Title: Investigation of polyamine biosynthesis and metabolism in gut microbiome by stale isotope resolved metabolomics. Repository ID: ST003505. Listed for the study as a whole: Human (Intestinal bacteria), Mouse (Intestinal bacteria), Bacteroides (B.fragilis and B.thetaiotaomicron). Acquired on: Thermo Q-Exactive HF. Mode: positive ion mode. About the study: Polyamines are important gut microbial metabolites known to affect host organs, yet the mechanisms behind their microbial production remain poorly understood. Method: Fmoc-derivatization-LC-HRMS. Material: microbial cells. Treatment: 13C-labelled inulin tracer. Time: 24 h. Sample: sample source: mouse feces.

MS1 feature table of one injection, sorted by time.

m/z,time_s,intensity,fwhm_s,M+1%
388.120,446,1.0e6,6,-
88.112,446,2.8e6,2,-
456.248,446,7.2e5,8,-
433.172,446,1.5e6,6,37
189.123,446,9.0e5,6,-
192.138,447,3.2e6,7,-
114.091,447,2.3e6,3,-
435.179,447,1.9e6,5,22
215.102,447,1.6e6,5,18
191.130,447,1.1e6,6,-
102.055,447,1.0e6,7,-
128.070,447,7.1e5,6,-
89.060,447,4.0e6,5,-
217.109,447,1.5e6,6,-
266.117,447,1.2e6,6,19
458.255,447,1.0e6,7,-
95.086,447,7.1e5,60,-
417.211,447,6.7e5,7,-
116.053,448,2.1e6,8,-
131.156,448,1.6e6,8,14
85.065,448,1.1e6,16,-
418.214,448,9.0e5,6,-
316.284,448,1.0e6,5,-
672.299,448,8.4e5,5,-
130.154,449,3.2e6,11,-
91.039,449,1.8e6,9,-
650.317,449,1.7e6,6,-
80.050,449,1.3e6,2,-
130.119,449,1.1e6,2,11
130.200,449,7.8e5,2,-
130.123,449,9.5e5,5,-
89.060,449,3.6e6,2,-
106.050,449,8.6e5,5,-
284.127,450,2.0e6,5,22
651.320,450,6.2e5,6,46
101.060,450,5.2e6,3,-
79.055,450,1.6e6,22,-
130.118,450,6.3e5,1,-
80.050,450,1.5e6,22,-
395.159,450,1.5e6,6,22
130.198,450,1.1e6,4,-
272.221,451,8.4e5,5,-
101.060,451,4.7e6,2,-
116.053,451,2.0e6,18,6
175.148,451,7.0e5,11,-
211.169,451,6.9e5,10,-
89.060,452,3.9e6,2,-
130.154,452,3.5e6,11,-
193.158,452,1.0e6,10,-
130.119,453,1.1e6,2,-
337.154,454,5.0e6,6,24
130.155,454,3.0e6,7,-
88.112,454,2.9e6,4,-
438.097,454,1.3e6,3,30
359.136,454,1.0e6,2,-
130.164,455,3.1e6,16,-
177.021,455,1.1e6,5,-
542.195,455,9.9e5,5,-
130.168,455,6.3e5,10,-
159.076,455,6.1e5,5,-
194.048,455,4.3e6,5,-
315.133,455,1.3e6,4,21
433.142,455,8.7e5,4,27
734.202,455,7.3e5,2,-
89.060,455,4.3e6,15,-
302.305,455,3.9e6,5,19
91.039,455,1.8e6,47,-
298.107,455,1.1e6,4,29
120.029,456,1.1e6,4,-
537.081,456,6.0e5,4,-
76.040,456,6.0e5,3,-
346.331,456,1.8e6,5,-
130.123,456,1.2e6,8,-
159.104,457,3.5e6,5,-
179.019,457,1.9e6,2,-
403.176,457,7.1e5,1,-
353.185,458,4.8e6,6,39
395.071,458,9.2e5,6,-
180.101,458,9.1e5,1,-
115.087,458,8.9e5,7,-
376.147,458,8.0e5,6,-
448.222,458,6.9e5,2,-
347.334,458,6.6e5,1,-
387.154,458,2.2e6,11,-
179.071,458,1.3e6,7,-
447.346,458,9.6e5,7,-
402.173,459,3.4e6,10,-
165.070,459,2.6e6,4,12
179.098,459,2.5e6,3,-
157.097,459,2.4e6,4,-
294.112,459,2.1e6,8,-
180.101,459,1.9e6,2,-
160.024,459,1.4e6,6,-
179.069,459,1.2e6,3,-
295.287,459,1.0e6,3,-
109.101,459,7.6e5,1,-
89.027,459,6.2e5,7,-
80.023,459,6.2e5,3,-
258.279,459,2.4e6,5,11
130.122,459,9.4e5,2,-
